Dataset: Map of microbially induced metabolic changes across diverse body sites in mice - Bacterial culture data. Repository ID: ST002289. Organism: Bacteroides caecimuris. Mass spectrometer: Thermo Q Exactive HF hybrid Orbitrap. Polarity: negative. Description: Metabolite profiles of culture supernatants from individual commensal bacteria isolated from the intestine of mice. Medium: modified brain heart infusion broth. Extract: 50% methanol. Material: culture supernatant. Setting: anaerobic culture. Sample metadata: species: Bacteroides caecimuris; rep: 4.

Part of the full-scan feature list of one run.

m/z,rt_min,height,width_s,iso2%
568.829,6.49,3.0e4,17,-
485.871,6.49,1.6e4,22,-
162.967,6.49,1.3e4,4,-
427.181,6.49,1.3e4,6,-
113.007,6.50,1.0e5,3,-
159.869,6.50,6.5e4,7,-
636.816,6.50,2.4e4,19,-
130.957,6.51,1.0e5,31,-
365.056,6.51,4.5e4,6,-
534.064,6.51,2.7e4,24,-
299.917,6.51,2.6e4,31,-
418.879,6.51,2.3e4,19,-
350.892,6.51,2.2e4,16,-
319.051,6.51,1.4e4,4,-
98.906,6.51,1.3e4,13,-
433.043,6.53,3.3e4,5,-
279.133,6.53,2.5e4,3,-
352.085,6.53,2.5e4,31,-
482.051,6.53,2.4e4,19,-
185.056,6.53,2.4e4,4,-
300.191,6.53,2.2e4,13,-
432.855,6.53,2.1e4,14,-
501.030,6.53,1.7e4,6,-
198.944,6.53,1.7e4,15,-
313.043,6.53,1.6e4,4,-
449.017,6.53,1.4e4,4,-
68.014,6.53,1.4e4,10,-
102.948,6.54,1.0e5,3,-
112.978,6.54,2.3e4,8,-
625.332,6.54,1.2e4,11,-
113.008,6.55,1.2e5,4,-
112.995,6.55,3.1e4,10,-
355.160,6.56,2.6e4,4,-
112.975,6.57,3.1e4,4,-
385.097,6.57,2.0e4,6,-
426.836,6.57,1.5e4,13,-
424.186,6.57,1.3e4,7,-
179.055,6.58,4.3e4,7,-
562.811,6.58,1.3e4,15,-
195.113,6.58,1.2e4,5,-
112.963,6.59,1.0e5,3,-
281.110,6.59,7.4e4,5,-
192.928,6.59,4.4e4,7,-
256.093,6.59,2.4e4,5,-
268.176,6.59,2.4e4,6,-
364.868,6.59,1.7e4,13,-
550.038,6.59,1.4e4,22,-
280.907,6.60,9.3e4,20,-
84.990,6.60,8.7e4,10,-
342.875,6.60,6.8e4,34,-
112.991,6.60,2.9e4,11,-
349.097,6.60,2.7e4,5,-
417.085,6.60,1.8e4,5,-
399.090,6.60,1.3e4,8,-
331.106,6.62,4.7e4,8,-
113.007,6.63,1.1e5,2,-
159.869,6.63,9.6e4,8,-
84.990,6.63,8.4e4,2,-
620.306,6.63,3.3e4,8,-
112.963,6.64,1.0e5,3,-
390.879,6.64,9.5e4,3,-
442.892,6.64,7.6e4,2,-
458.866,6.64,5.8e4,2,-
324.888,6.64,5.6e4,3,-
376.902,6.64,5.0e4,2,-
316.873,6.64,4.9e4,3,-
256.901,6.64,4.9e4,2,-
384.860,6.64,4.6e4,3,-
226.801,6.64,4.4e4,12,-
248.886,6.64,3.9e4,4,-
338.865,6.64,2.9e4,3,-
186.917,6.64,2.9e4,2,-
92.920,6.64,2.8e4,18,-
226.799,6.64,2.6e4,6,-
228.797,6.64,1.4e4,8,-
250.883,6.64,1.4e4,3,-
136.909,6.65,9.1e4,18,-
304.831,6.65,8.1e4,2,-
182.896,6.65,7.3e4,18,-
346.815,6.65,6.6e4,2,-
344.818,6.65,5.9e4,2,-
236.844,6.65,5.8e4,14,-
94.907,6.65,4.0e4,2,-
348.812,6.65,2.9e4,2,-
360.792,6.65,2.4e4,2,-
364.786,6.65,2.4e4,2,-
247.111,6.65,2.0e4,3,-
320.805,6.65,2.0e4,2,-
138.859,6.65,1.6e4,9,-
168.875,6.65,1.4e4,7,-
120.927,6.66,6.4e4,16,-
183.834,6.66,3.1e4,4,-
310.776,6.66,1.5e4,14,-
462.643,6.67,6.6e4,7,-
382.719,6.67,6.3e4,9,-
418.661,6.67,4.8e4,8,-
112.897,6.67,4.8e4,7,-
474.622,6.67,4.6e4,7,-
476.619,6.67,4.4e4,7,-
437.988,6.67,4.1e4,12,-
594.533,6.67,2.6e4,9,-
390.707,6.67,2.5e4,9,-
590.539,6.67,2.2e4,9,-
184.831,6.67,2.0e4,8,-
514.610,6.67,2.0e4,8,-
92.934,6.67,2.0e4,4,-
265.850,6.67,1.9e4,3,-
472.625,6.67,1.7e4,7,-
453.962,6.67,1.6e4,9,-
497.943,6.67,1.6e4,10,-
338.710,6.67,1.3e4,5,-
550.552,6.67,1.3e4,6,-
267.846,6.67,1.2e4,2,-
199.856,6.67,1.2e4,5,-
460.646,6.68,8.6e4,7,-
458.649,6.68,8.6e4,8,-
156.877,6.68,4.3e4,9,-
360.703,6.68,4.3e4,8,-
220.797,6.68,2.4e4,8,-
493.949,6.68,2.4e4,10,-
391.137,6.68,2.2e4,7,-
304.741,6.68,1.9e4,9,-
336.713,6.68,1.4e4,4,-
497.675,6.68,1.4e4,2,-
434.635,6.68,1.4e4,7,-
513.648,6.68,1.3e4,3,-
455.690,6.68,1.2e4,2,-
620.544,6.68,1.2e4,8,-
300.747,6.69,1.2e5,8,-
112.896,6.69,1.1e5,9,-
288.767,6.69,1.1e5,8,-
518.604,6.69,8.2e4,9,-
170.854,6.69,5.3e4,8,-
356.709,6.69,3.5e4,7,-
536.575,6.69,3.3e4,8,-
478.616,6.69,2.6e4,7,-
439.985,6.69,2.4e4,9,-
218.799,6.69,2.3e4,7,-
242.789,6.69,2.3e4,9,-
414.667,6.69,2.2e4,7,-
211.873,6.69,1.9e4,7,-
120.928,6.69,1.8e4,11,-
478.147,6.69,1.4e4,3,-
572.568,6.69,1.4e4,8,-
432.638,6.69,1.2e4,4,-
402.687,6.70,1.1e5,8,-
330.752,6.70,1.1e5,9,-
322.071,6.70,1.0e5,14,-
340.735,6.70,1.0e5,8,-
228.812,6.70,9.5e4,9,-
444.672,6.70,9.0e4,9,-
442.675,6.70,7.8e4,9,-
346.726,6.70,7.8e4,8,-
358.706,6.70,7.1e4,7,-
298.750,6.70,7.1e4,8,-
502.630,6.70,6.6e4,9,-
404.684,6.70,6.3e4,9,-
302.744,6.70,6.3e4,8,-
388.710,6.70,6.1e4,10,-
520.601,6.70,6.0e4,7,-
398.693,6.70,5.8e4,9,-
446.669,6.70,5.6e4,9,-
500.633,6.70,5.4e4,10,-
576.562,6.70,5.0e4,8,-
504.627,6.70,4.5e4,10,-
560.588,6.70,4.4e4,7,-
203.798,6.70,4.0e4,5,-
592.536,6.70,3.8e4,8,-
136.861,6.70,3.8e4,9,-
534.578,6.70,3.7e4,8,-
440.678,6.70,3.3e4,7,-
456.651,6.70,3.3e4,7,-
164.796,6.70,2.7e4,4,-
532.581,6.70,2.6e4,9,-
332.749,6.70,2.5e4,10,-
362.700,6.70,2.3e4,7,-
238.841,6.70,2.3e4,10,-
182.833,6.70,2.2e4,7,-
348.723,6.70,2.1e4,8,-
636.518,6.70,2.0e4,8,-
564.582,6.70,1.8e4,11,-
290.765,6.70,1.7e4,9,-
692.479,6.70,1.6e4,4,-
634.521,6.70,1.5e4,10,-
652.492,6.70,1.5e4,7,-
394.006,6.70,1.5e4,9,-
553.905,6.70,1.5e4,9,-
282.108,6.70,1.5e4,9,-
177.912,6.70,1.4e4,8,-
492.593,6.70,1.4e4,6,-
610.507,6.70,1.4e4,8,-
199.751,6.70,1.4e4,4,-
159.844,6.70,1.3e4,9,-
378.033,6.71,9.0e4,12,62
214.835,6.71,7.6e4,9,-
516.607,6.71,5.5e4,10,-
416.664,6.71,4.9e4,7,-
574.565,6.71,4.1e4,7,-
274.791,6.71,3.5e4,10,-
350.763,6.71,3.2e4,12,-
522.598,6.71,3.1e4,8,-
580.556,6.71,2.7e4,10,-
164.874,6.71,2.5e4,9,-
506.624,6.71,2.4e4,9,-
240.792,6.71,2.4e4,7,-
406.681,6.71,2.4e4,9,-
464.640,6.71,2.4e4,9,-
420.658,6.71,2.3e4,7,-
558.591,6.71,2.3e4,9,-
448.666,6.71,2.1e4,9,-
286.139,6.71,2.0e4,10,-
596.530,6.71,1.7e4,10,-
538.572,6.71,1.6e4,5,-
650.494,6.71,1.4e4,4,-
223.899,6.71,1.2e4,9,-
638.515,6.71,1.2e4,7,-
80.974,6.72,1.0e5,10,-
82.972,6.72,4.4e4,7,-
412.716,6.72,2.6e4,9,-
470.674,6.72,2.5e4,11,-
495.946,6.72,2.4e4,11,-
230.809,6.72,2.3e4,7,-
200.047,6.72,2.2e4,5,-
498.636,6.72,1.9e4,8,-
301.969,6.72,1.3e4,4,-
222.794,6.72,1.2e4,5,-
299.972,6.73,4.1e4,5,-
290.016,6.73,2.4e4,5,-
310.000,6.73,2.3e4,4,-
521.184,6.73,1.9e4,4,-
436.995,6.73,1.8e4,7,-
326.909,6.73,1.7e4,4,-
92.935,6.73,1.4e4,11,-
480.614,6.73,1.4e4,7,-
244.786,6.73,1.4e4,6,-
133.014,6.73,1.4e4,8,-
434.998,6.73,1.3e4,6,-
135.970,6.73,1.3e4,4,-
92.911,6.74,1.0e5,9,-
499.202,6.74,9.2e4,4,-
222.029,6.74,8.9e4,5,29
94.908,6.74,6.5e4,8,-
94.942,6.74,6.0e4,9,-
297.100,6.74,3.7e4,7,-
204.042,6.74,2.2e4,7,-
147.044,6.74,1.8e4,6,-
321.074,6.74,1.8e4,12,-
164.796,6.74,1.7e4,9,-
164.875,6.74,1.7e4,6,-
279.987,6.74,1.7e4,3,-
429.197,6.74,1.6e4,5,-
299.097,6.74,1.4e4,4,-
289.943,6.75,7.6e4,5,-
319.081,6.75,7.5e4,5,54
160.879,6.75,6.0e4,8,-
162.877,6.75,5.7e4,8,-
291.940,6.75,5.5e4,4,-
352.760,6.75,5.5e4,12,-
578.559,6.75,4.5e4,8,-
221.902,6.75,4.5e4,11,-
300.045,6.75,4.2e4,7,-
435.991,6.75,3.7e4,12,-
354.758,6.75,3.2e4,12,-
562.585,6.75,3.2e4,9,-
377.040,6.75,3.2e4,6,-
215.867,6.75,2.8e4,6,-
454.700,6.75,2.7e4,10,-
379.036,6.75,2.5e4,4,-
248.032,6.75,2.2e4,6,-
633.322,6.75,2.0e4,6,-
468.677,6.75,2.0e4,12,-
92.922,6.75,1.6e4,7,-
324.911,6.75,1.5e4,4,-
328.113,6.75,1.4e4,4,-
287.094,6.75,1.3e4,6,-
94.919,6.75,1.2e4,10,-
358.003,6.75,1.2e4,8,-
338.784,6.76,5.5e4,11,-
334.790,6.76,5.3e4,10,-
234.847,6.76,5.2e4,14,-
183.847,6.76,4.3e4,6,-
296.064,6.76,3.0e4,6,-
185.844,6.76,2.7e4,5,-
452.703,6.76,2.4e4,11,-
217.864,6.76,1.7e4,5,-
169.069,6.76,1.5e4,4,-
96.939,6.76,1.2e4,10,-
323.075,6.76,1.2e4,7,-
279.108,6.77,8.0e4,5,-
57.975,6.77,5.6e4,5,-
234.106,6.77,5.4e4,4,-
300.119,6.77,5.3e4,4,-
336.095,6.77,1.8e4,4,-
84.009,6.78,2.9e4,8,-
341.145,6.78,1.7e4,4,-
162.912,6.80,1.1e5,13,-
280.825,6.80,1.0e5,14,-
201.123,6.80,7.0e4,7,-
292.805,6.80,6.8e4,14,-
394.745,6.80,4.6e4,10,-
296.799,6.80,3.7e4,14,-
102.937,6.80,3.0e4,11,-
138.906,6.80,2.7e4,17,-
340.781,6.80,2.5e4,4,-
392.748,6.80,1.9e4,13,-
174.864,6.80,1.8e4,16,-
556.311,6.80,1.7e4,11,-
164.909,6.80,1.5e4,16,-
472.671,6.80,1.3e4,11,-
489.269,6.80,1.3e4,8,-
343.055,6.80,1.3e4,7,-
478.706,6.80,1.2e4,4,-
356.755,6.80,1.2e4,9,-
336.787,6.81,8.7e4,12,-
294.802,6.81,8.6e4,14,-
222.867,6.81,6.0e4,14,-
94.907,6.81,3.9e4,4,-
285.097,6.81,3.1e4,12,-
410.719,6.81,2.7e4,12,-
362.789,6.81,2.7e4,7,-
396.742,6.81,2.7e4,10,-
330.202,6.81,2.5e4,6,-
282.822,6.81,2.1e4,14,-
366.178,6.81,1.6e4,6,-
292.924,6.81,1.6e4,3,-
456.697,6.81,1.5e4,9,-
402.777,6.81,1.5e4,10,-
104.961,6.81,1.5e4,18,-
372.993,6.81,1.4e4,4,-
422.745,6.81,1.3e4,6,-
418.751,6.81,1.3e4,6,-
339.014,6.81,1.2e4,5,-
462.732,6.81,1.2e4,8,-
128.877,6.82,8.9e4,11,-
315.035,6.82,7.7e4,6,30
346.815,6.82,5.4e4,8,-
112.963,6.82,5.0e4,6,-
453.192,6.82,2.8e4,6,-
348.812,6.82,2.7e4,9,-
102.976,6.82,2.6e4,14,-
325.064,6.82,2.3e4,8,-
420.748,6.82,2.0e4,8,-
394.975,6.82,1.4e4,5,-
455.189,6.82,1.4e4,3,-
344.818,6.83,4.3e4,8,-
337.017,6.83,3.4e4,6,-
279.058,6.83,2.7e4,6,-
404.774,6.83,2.5e4,9,-
412.806,6.83,2.5e4,7,-
430.776,6.83,2.1e4,7,-
347.045,6.83,1.8e4,9,-
257.956,6.84,8.2e4,3,-
92.944,6.84,5.7e4,6,-
119.946,6.84,2.3e4,16,-
74.962,6.84,1.6e4,11,-
188.045,6.85,8.2e4,5,-
417.216,6.85,6.4e4,6,-
267.984,6.85,3.4e4,8,-
190.042,6.85,2.9e4,5,-
351.076,6.85,2.8e4,3,-
441.186,6.85,1.5e4,6,-
406.771,6.85,1.4e4,8,-
428.779,6.85,1.4e4,8,-
68.014,6.85,1.3e4,8,-
130.874,6.85,1.3e4,13,-
265.987,6.86,9.7e4,9,-
364.197,6.86,7.8e4,3,-
312.863,6.86,7.7e4,9,-
354.847,6.86,7.1e4,8,-
290.854,6.86,6.2e4,10,-
414.803,6.86,3.4e4,7,-
232.896,6.86,3.2e4,10,-
179.055,6.86,2.2e4,9,-
451.215,6.86,2.2e4,5,-
242.100,6.86,2.0e4,3,-
306.828,6.86,2.0e4,10,-
390.059,6.86,1.9e4,10,-
472.761,6.86,1.7e4,10,-
416.800,6.86,1.7e4,6,-
148.979,6.86,1.5e4,12,-
498.764,6.86,1.5e4,6,-
181.071,6.86,1.3e4,5,-
480.793,6.86,1.3e4,5,-
426.828,6.86,1.3e4,7,-
374.815,6.86,1.2e4,7,-
356.844,6.87,6.0e4,8,-
370.821,6.87,2.6e4,7,-
372.818,6.87,2.4e4,8,-
286.176,6.87,2.2e4,9,-
482.790,6.87,1.6e4,7,-
293.149,6.87,1.5e4,7,-
113.007,6.88,9.4e4,7,-
366.873,6.88,7.1e4,7,-
111.020,6.88,6.5e4,4,-
155.009,6.88,6.4e4,4,-
314.860,6.88,5.5e4,8,-
146.982,6.88,5.2e4,10,-
388.062,6.88,5.1e4,13,-
422.834,6.88,3.5e4,7,-
448.837,6.88,3.3e4,5,-
